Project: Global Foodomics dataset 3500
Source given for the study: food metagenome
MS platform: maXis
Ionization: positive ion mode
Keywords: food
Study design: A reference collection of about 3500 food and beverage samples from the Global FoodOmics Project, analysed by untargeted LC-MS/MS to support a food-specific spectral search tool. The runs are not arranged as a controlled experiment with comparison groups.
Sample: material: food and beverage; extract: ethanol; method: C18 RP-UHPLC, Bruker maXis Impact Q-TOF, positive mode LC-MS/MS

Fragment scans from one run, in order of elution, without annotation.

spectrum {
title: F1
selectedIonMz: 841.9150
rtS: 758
#	mass/charge	Abund
1	822.5679	100
2	841.9131	95
3	822.2318	72
4	822.9000	58
5	823.2360	28
6	823.5682	14
7	467.3107	11
8	438.2896	11
9	525.3530	10
10	409.2649	8
11	117.0910	8
12	496.3266	8
13	641.4438	7
14	525.8528	6
15	447.2927	6
16	467.8062	6
17	554.8759	6
18	307.2620	6
19	840.0663	5
20	583.8981	5
21	99.0810	5
22	795.5440	5
23	583.3941	5
24	380.2468	4
25	823.8921	4
26	351.2276	4
27	389.2588	4
28	429.2848	4
}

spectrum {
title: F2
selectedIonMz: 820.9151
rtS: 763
#	mass/charge	Abund
1	467.3098	100
2	496.3301	90
3	525.3522	77
4	438.2884	76
5	554.3718	70
6	583.3939	62
7	409.2662	61
8	795.5461	52
9	447.2910	49
10	554.8735	46
11	496.8301	46
12	612.4171	45
13	679.4598	44
14	525.8535	44
15	380.2479	42
16	467.8115	41
17	389.2524	38
18	186.1242	36
19	737.5029	35
20	117.0895	34
21	438.7886	33
22	583.8933	33
23	612.9149	32
24	563.3751	30
25	641.4356	30
26	409.7655	28
27	175.1342	27
28	351.2246	27
29	371.2402	26
30	670.4541	25
31	157.1030	25
32	505.3340	24
33	215.1446	22
34	621.4212	22
35	641.9415	21
36	466.2984	20
}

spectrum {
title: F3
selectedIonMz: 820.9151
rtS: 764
#	mass/charge	Abund
1	467.3096	100
2	496.3311	95
3	525.3508	85
4	554.3708	81
5	438.2871	74
6	409.2648	63
7	583.3951	59
8	612.4112	52
9	525.8519	52
10	583.8940	50
11	380.2444	50
12	554.8720	50
13	737.4999	47
14	467.8120	47
15	505.3359	44
16	679.4609	43
17	186.1243	40
18	795.5443	37
19	389.2504	36
20	496.8275	36
21	117.0903	35
22	621.4189	34
23	438.7924	34
24	641.4318	33
25	563.3767	32
26	447.2922	32
27	612.9147	32
28	175.1333	31
29	497.3310	29
30	409.7668	26
31	351.2230	26
32	670.4505	25
33	313.1959	25
34	371.2394	23
35	584.3968	23
36	796.5510	22
}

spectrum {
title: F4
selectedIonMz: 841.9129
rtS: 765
#	mass/charge	Abund
1	841.9136	100
2	822.5673	20
3	822.2321	16
4	467.3092	10
5	822.9040	10
6	525.3486	10
7	409.2673	9
8	496.8334	8
9	554.3714	7
10	496.3309	7
11	438.2900	7
12	823.2313	6
13	380.2440	6
14	525.8542	6
15	583.3895	5
16	641.4367	5
17	447.2953	5
18	467.8112	5
19	621.4180	4
20	670.4529	4
21	438.7850	4
22	737.4973	4
23	641.9423	4
24	186.1243	4
25	612.9167	4
26	612.4111	3
27	409.7663	3
28	583.8871	3
29	117.0892	3
30	505.3329	3
31	795.5446	3
32	157.1230	3
33	313.2020	3
34	175.1298	3
35	87.0451	3
36	679.4642	3
}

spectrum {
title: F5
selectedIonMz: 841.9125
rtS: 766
#	mass/charge	Abund
1	841.9130	100
2	822.5676	14
3	822.8986	9
4	822.2383	8
5	525.3523	8
6	438.2882	8
7	467.3105	8
8	409.2648	6
9	496.3296	6
10	438.7891	6
11	554.3707	6
12	583.8932	5
13	496.8352	5
14	795.5490	5
15	554.8752	4
16	583.3882	4
17	670.4570	4
18	409.7703	4
19	525.8543	4
20	612.4119	4
21	737.4962	4
22	467.8132	4
23	641.4394	3
24	157.1224	3
25	447.2934	3
26	679.4639	3
27	186.1226	3
28	175.1326	3
29	380.2461	3
30	563.3777	3
31	380.7491	3
32	439.2973	3
33	738.5016	3
34	823.2429	3
35	117.0901	3
36	621.4199	3
}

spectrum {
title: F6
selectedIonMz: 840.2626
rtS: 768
#	mass/charge	Abund
1	496.3317	100
2	467.3099	91
3	822.5667	71
4	525.3502	70
5	409.2665	54
6	467.8108	53
7	438.2825	52
8	583.3943	52
9	822.2361	51
10	554.3701	47
11	612.4135	46
12	822.8952	46
13	795.5415	43
14	525.8519	41
15	583.8955	40
16	554.8743	38
17	447.2968	37
18	496.8334	35
19	737.5037	35
20	670.4556	34
21	117.0906	34
22	438.7895	33
23	621.4190	33
24	380.2473	33
25	175.1316	30
26	641.4345	29
27	233.1750	27
28	612.9169	27
29	563.3781	26
30	389.2505	24
31	555.3755	24
32	313.1985	23
33	670.9713	22
34	679.4560	21
35	796.5515	21
36	409.7696	19
}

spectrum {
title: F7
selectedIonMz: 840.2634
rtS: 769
#	mass/charge	Abund
1	467.3084	100
2	496.3283	98
3	525.3532	94
4	438.2865	89
5	409.2649	86
6	822.5645	74
7	554.3727	73
8	737.5040	58
9	795.5447	55
10	496.8369	55
11	583.3928	53
12	117.0901	53
13	467.8074	51
14	612.4164	50
15	157.1218	49
16	380.2440	46
17	157.1029	44
18	215.1458	43
19	438.7919	43
20	447.2930	41
21	583.8947	39
22	554.8762	39
23	409.7700	39
24	621.4169	37
25	505.3316	36
26	822.8964	35
27	612.9127	35
28	186.1236	35
29	563.3748	35
30	641.4213	33
31	822.2263	33
32	175.1347	33
33	233.1743	31
34	525.8519	31
35	796.5406	30
36	389.2535	29
}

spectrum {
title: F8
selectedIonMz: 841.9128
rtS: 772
#	mass/charge	Abund
1	841.9143	100
2	467.3099	7
3	438.2868	7
4	525.3504	7
5	554.3713	7
6	496.3317	7
7	583.3904	5
8	525.8526	5
9	380.2466	5
10	409.2656	4
11	467.8083	4
12	496.8272	4
13	612.4134	4
14	583.8953	4
15	641.4346	4
16	554.8726	4
17	438.7896	3
18	389.2486	3
19	737.5024	3
20	447.2925	3
21	795.5371	3
22	186.1232	3
23	822.5685	3
24	563.3771	3
25	505.3359	3
26	612.9124	3
27	621.4142	2
28	670.4556	2
29	409.7674	2
30	699.4777	2
31	679.4598	2
32	641.9351	2
33	728.4960	2
34	117.0916	2
35	175.1340	2
36	822.2297	2
}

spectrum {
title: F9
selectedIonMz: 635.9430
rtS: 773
#	mass/charge	Abund
1	496.3329	100
2	467.3123	81
3	554.8704	74
4	409.2634	71
5	525.3518	69
6	467.8157	68
7	612.4157	57
8	380.7500	56
9	554.3495	56
}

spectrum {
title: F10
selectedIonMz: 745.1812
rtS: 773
#	mass/charge	Abund
1	745.1749	100
2	438.2903	9
3	679.4559	7
4	496.3344	7
5	175.1271	7
6	409.2255	6
7	742.4925	6
8	157.1044	5
}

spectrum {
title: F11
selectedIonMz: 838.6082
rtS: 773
#	mass/charge	Abund
1	467.3085	100
2	496.3297	95
3	554.3687	83
4	525.3524	81
5	438.2862	74
6	409.2648	67
7	583.3907	66
8	583.8950	62
9	525.8495	55
10	380.2448	53
11	447.2910	51
12	496.8312	50
13	438.7887	46
14	554.8715	46
15	795.5434	45
16	563.3787	41
17	612.4149	40
18	186.1240	40
19	641.4313	39
20	389.2522	35
21	467.8105	34
22	612.9180	33
23	175.1328	33
24	737.5076	32
25	380.7464	32
26	409.7650	31
27	505.3340	30
28	679.4603	30
29	117.0910	30
30	670.9561	28
31	215.1443	28
32	670.4562	27
33	641.9315	26
34	244.1642	26
35	526.3547	26
36	621.4153	25
}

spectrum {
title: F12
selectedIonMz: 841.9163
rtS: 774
#	mass/charge	Abund
1	841.9142	100
2	525.3521	9
3	496.3311	8
4	438.2896	7
5	409.2657	7
6	467.3090	7
7	583.3922	6
8	554.3720	6
9	525.8523	5
10	795.5443	5
11	612.4116	5
12	467.8086	4
13	554.8724	4
14	496.8341	4
15	117.0908	4
16	612.9150	4
17	380.2472	4
18	641.4341	4
19	380.7453	4
20	438.7896	3
21	583.8943	3
22	447.2929	3
23	389.2528	3
24	409.7667	3
25	679.4601	3
26	737.5039	3
27	699.4786	3
28	670.4577	3
29	822.5674	3
30	351.2256	3
31	621.4265	3
32	186.1236	2
33	670.9570	2
34	641.9357	2
35	215.1449	2
36	505.3350	2
}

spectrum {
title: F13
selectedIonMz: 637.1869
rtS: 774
#	mass/charge	Abund
1	637.1841	100
2	525.3486	9
3	467.3114	8
4	438.2833	8
5	554.3786	7
6	612.9147	6
7	583.3924	6
8	555.3743	5
9	409.2763	5
10	447.2951	4
}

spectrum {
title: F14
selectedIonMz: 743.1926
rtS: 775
#	mass/charge	Abund
1	380.2451	100
2	505.3376	95
3	438.7904	75
4	467.3109	75
5	554.3666	64
6	603.4006	64
7	496.3281	59
8	737.4291	51
9	409.2697	51
}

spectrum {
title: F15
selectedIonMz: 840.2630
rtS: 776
#	mass/charge	Abund
1	438.2879	100
2	496.3286	98
3	467.3079	92
4	525.3510	91
5	409.2643	73
6	554.3711	66
7	583.3901	66
8	467.8111	47
9	525.8526	47
10	117.0896	47
11	795.5453	43
12	554.8740	42
13	679.4636	42
14	737.5015	42
15	612.4127	42
16	496.8294	41
17	175.1328	39
18	438.7892	39
19	583.8929	37
20	505.3379	37
21	641.9362	37
22	563.3779	36
23	186.1240	36
24	447.2961	35
25	621.4205	35
26	409.7668	33
27	612.9153	33
28	389.2513	32
29	380.2455	31
30	641.4358	31
31	670.4522	30
32	699.4788	29
33	99.0805	25
34	215.1471	22
35	497.3342	21
36	728.5023	20
}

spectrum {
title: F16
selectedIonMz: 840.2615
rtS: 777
#	mass/charge	Abund
1	496.3299	100
2	438.2878	86
3	467.3084	83
4	554.3702	79
5	525.3508	74
6	409.2656	63
7	583.3926	62
8	380.2456	60
9	612.4137	58
10	467.8116	55
11	117.0898	50
12	496.8306	48
13	795.5481	47
14	447.2924	46
15	737.5004	44
16	641.4302	42
17	438.7897	40
18	554.8715	40
19	525.8518	39
20	186.1239	35
21	621.4191	34
22	389.2506	34
23	505.3313	30
24	679.4592	30
25	563.3807	28
26	175.1323	27
27	583.8959	26
28	612.9158	25
29	157.1219	23
30	409.7688	23
31	796.5527	21
32	244.1663	21
33	555.3724	20
34	99.0816	20
35	699.9771	20
36	157.1028	20
}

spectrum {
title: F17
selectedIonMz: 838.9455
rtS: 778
#	mass/charge	Abund
1	467.3091	100
2	496.3308	97
3	554.3716	81
4	525.3505	79
5	438.2878	72
6	583.3927	71
7	409.2666	63
8	380.2461	57
9	467.8074	55
10	525.8543	55
11	447.2942	54
12	496.8321	49
13	612.4155	49
14	583.8937	45
15	795.5466	43
16	737.5046	42
17	641.4387	42
18	554.8738	41
19	438.7896	38
20	563.3783	34
21	186.1229	34
22	117.0899	34
23	679.4601	32
24	621.4216	31
25	175.1330	31
26	215.1468	30
27	505.3355	29
28	612.9136	29
29	641.9358	28
30	389.2507	28
31	497.3353	24
32	409.7707	24
33	526.3557	24
34	670.4581	23
35	371.2400	23
36	380.7444	22
}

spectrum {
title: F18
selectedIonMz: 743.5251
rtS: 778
#	mass/charge	Abund
1	438.2877	100
2	737.5022	72
3	409.2615	69
4	612.4188	68
5	186.1216	59
6	505.3300	59
7	525.3585	58
8	351.2288	50
9	380.2523	47
10	495.8315	47
}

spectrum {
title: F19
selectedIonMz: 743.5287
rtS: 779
#	mass/charge	Abund
1	599.5082	100
2	438.2878	94
3	621.4221	75
4	117.0892	68
5	740.4968	67
6	380.7531	66
7	679.4719	64
8	525.8462	59
9	496.3111	57
10	467.3015	56
11	487.3232	56
12	409.2628	53
13	554.3737	53
}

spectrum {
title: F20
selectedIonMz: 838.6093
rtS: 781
#	mass/charge	Abund
1	496.3287	100
2	467.3083	90
3	554.3718	90
4	525.3490	85
5	438.2872	78
6	409.2648	73
7	583.3932	63
8	496.8319	58
9	525.8515	56
10	467.8097	51
11	583.8955	49
12	612.4132	48
13	117.0904	45
14	795.5443	44
15	380.2459	43
16	554.8732	41
17	438.7898	40
18	447.2929	40
19	641.4319	40
20	737.5039	38
21	505.3340	38
22	679.4625	37
23	186.1235	35
24	641.9344	35
25	389.2510	34
26	612.9147	32
27	670.4537	32
28	409.7686	31
29	563.3788	29
30	175.1320	28
31	351.2249	27
32	233.1741	26
33	468.3137	26
34	99.0810	24
35	621.4121	21
36	380.7450	21
}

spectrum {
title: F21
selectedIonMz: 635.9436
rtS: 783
#	mass/charge	Abund
1	467.3073	100
2	380.2473	92
3	409.2650	87
4	496.3292	86
5	525.3557	78
6	554.3640	64
7	496.8285	58
8	438.2837	58
9	583.8962	53
10	389.2466	51
11	467.8126	48
12	468.3033	42
13	313.1962	40
14	612.4158	38
15	526.3507	38
16	554.8822	34
17	525.8427	34
18	448.2957	33
19	371.2389	31
20	505.3298	29
21	516.3406	28
22	117.0914	26
23	438.7911	26
24	380.7407	26
25	429.2806	25
26	613.4083	25
27	583.3916	24
28	351.2203	23
29	563.3711	23
30	621.4149	23
31	447.2852	22
32	584.3948	22
33	545.3651	22
34	396.9316	21
35	622.4178	21
36	497.3314	20
}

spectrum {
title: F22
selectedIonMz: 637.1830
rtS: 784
#	mass/charge	Abund
1	637.1823	100
2	554.3694	9
3	525.3552	8
4	438.2875	7
5	467.3051	7
6	409.2672	7
7	496.3267	7
8	409.7700	5
9	583.8958	5
10	447.2953	5
11	380.2410	3
12	389.2519	3
13	467.8115	3
14	554.8729	3
15	612.4106	3
16	563.3735	3
17	351.2256	3
18	525.8485	3
19	583.3922	3
20	584.3955	2
21	612.9115	2
22	371.2434	2
23	622.4208	2
24	380.7519	2
25	313.1947	2
26	435.2845	2
27	496.8309	2
28	505.3304	2
29	351.8939	2
30	487.3215	2
31	621.4178	2
32	186.1221	2
33	438.7945	2
34	437.2693	2
}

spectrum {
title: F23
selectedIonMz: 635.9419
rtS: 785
#	mass/charge	Abund
1	438.2941	100
2	525.3492	74
3	496.3285	72
4	554.3698	72
5	554.8706	68
6	621.4188	66
7	467.3145	64
8	389.2506	56
9	380.2448	56
10	496.8300	54
11	583.3947	51
12	583.8950	51
13	447.2943	48
14	409.7651	46
15	467.8101	45
16	612.4146	45
17	525.8513	44
18	438.7939	42
19	409.2595	42
20	612.9139	39
21	175.1336	36
22	458.3094	31
23	505.3329	31
24	380.7454	29
25	563.3768	26
26	516.3551	23
27	555.3643	23
28	390.2475	22
29	497.3357	20
30	454.9756	20
31	468.3097	20
32	574.8862	20
33	553.3618	19
}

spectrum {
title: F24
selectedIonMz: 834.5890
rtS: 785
#	mass/charge	Abund
1	467.3088	100
2	409.2667	95
3	117.0908	92
4	438.2860	84
5	525.3488	84
6	496.3288	79
7	380.2450	74
8	554.3727	72
9	612.4175	66
10	447.2929	62
11	583.3922	60
12	175.1307	60
13	467.8089	57
14	554.8712	56
15	438.7900	52
16	737.4986	49
17	621.4173	48
18	505.3332	48
19	186.1246	46
20	679.4626	45
21	496.8295	45
22	525.8522	44
23	795.5489	44
24	409.7674	40
25	612.9162	40
26	670.4552	40
27	583.8911	39
28	641.4318	38
29	389.2502	38
30	563.3744	37
31	115.0745	35
32	233.1749	34
33	157.1021	31
34	157.1202	31
35	641.9365	29
36	244.1680	27
}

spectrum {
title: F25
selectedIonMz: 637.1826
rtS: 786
#	mass/charge	Abund
1	637.1831	100
2	525.3452	8
3	409.2652	8
4	438.2868	7
5	496.3338	7
6	554.3677	5
7	447.2942	4
8	525.8508	4
9	496.8279	3
10	467.3044	3
11	612.4135	3
12	583.8904	3
13	438.7914	3
14	380.2461	3
15	563.3702	3
16	621.4204	3
17	313.1918	3
18	371.2422	3
19	467.8118	3
20	400.2584	2
21	448.3000	2
22	381.2469	2
23	409.7712	2
24	554.8625	2
25	583.3902	2
26	389.2483	2
27	497.3338	2
28	487.3323	2
29	613.4214	2
30	555.3737	2
31	437.7724	2
32	612.9170	2
}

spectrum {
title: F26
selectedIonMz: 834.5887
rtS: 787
#	mass/charge	Abund
1	496.3294	100
2	525.3505	89
3	467.3076	78
4	438.2863	76
5	409.2655	69
6	380.2462	67
7	554.3715	60
8	583.3945	58
9	447.2914	51
10	175.1335	48
11	525.8518	48
12	117.0902	45
13	389.2529	44
14	467.8092	44
15	496.8308	43
16	612.4098	42
17	505.3347	41
18	795.5447	41
19	563.3755	41
20	679.4620	38
21	621.4172	37
22	641.4354	35
23	186.1244	34
24	737.5003	31
25	554.8711	31
26	233.1764	29
27	438.7878	28
28	670.4553	28
29	99.0808	26
30	583.8942	25
31	380.7525	24
32	157.1215	23
33	612.9155	23
34	351.2259	21
35	157.1022	21
36	115.0746	21
}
